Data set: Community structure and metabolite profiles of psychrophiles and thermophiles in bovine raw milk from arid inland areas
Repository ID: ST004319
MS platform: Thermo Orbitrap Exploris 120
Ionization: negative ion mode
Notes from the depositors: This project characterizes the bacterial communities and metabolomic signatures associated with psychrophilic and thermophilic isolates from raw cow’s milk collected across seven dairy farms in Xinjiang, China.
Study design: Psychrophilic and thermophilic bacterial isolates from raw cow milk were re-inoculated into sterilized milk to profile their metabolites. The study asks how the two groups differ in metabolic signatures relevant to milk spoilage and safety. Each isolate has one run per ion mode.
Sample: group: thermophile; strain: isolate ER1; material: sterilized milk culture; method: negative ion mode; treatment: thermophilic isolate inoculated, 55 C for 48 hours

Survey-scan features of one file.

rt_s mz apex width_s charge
321 637.4187 6.2e4 3 1
321 315.8941 5.4e4 49 -
321 210.9318 4.2e4 57 -
321 533.0051 3.8e4 17 -
321 195.0452 3.4e4 2 -
321 175.1161 2.4e4 2 -
321 299.2230 2.2e4 9 -
321 397.0257 2.2e4 2 -
321 554.9976 2.1e4 22 -
321 405.2313 2.0e4 20 -
321 235.9537 2.0e4 7 -
321 538.9855 1.9e4 4 -
321 299.0987 1.8e4 11 -
321 354.0262 1.7e4 2 -
321 276.0494 1.7e4 1 -
321 658.0122 1.7e4 7 -
321 437.1275 1.6e4 5 -
321 115.0038 1.4e4 4 -
321 413.1966 1.4e4 2 -
321 309.2075 1.4e4 4 -
321 581.1384 1.3e4 3 -
321 231.0042 1.2e4 2 -
321 166.0511 1.5e5 3 1
321 377.0857 4.0e4 38 -
321 330.9192 2.9e4 24 -
321 673.1463 1.9e4 3 -
321 582.0333 1.7e4 2 -
321 409.2450 1.5e4 5 -
321 382.1764 1.5e4 4 -
322 465.0565 5.8e4 43 -
322 370.1601 2.1e4 2 -
322 130.9987 1.9e4 16 -
322 278.2207 1.6e4 7 -
322 257.2124 1.4e4 3 -
322 312.9085 1.3e4 8 -
322 408.0877 1.1e4 3 -
322 340.9582 1.0e4 4 -
322 594.9641 6.2e4 2 -
322 300.9992 3.2e4 32 -
322 327.2907 2.4e4 15 -
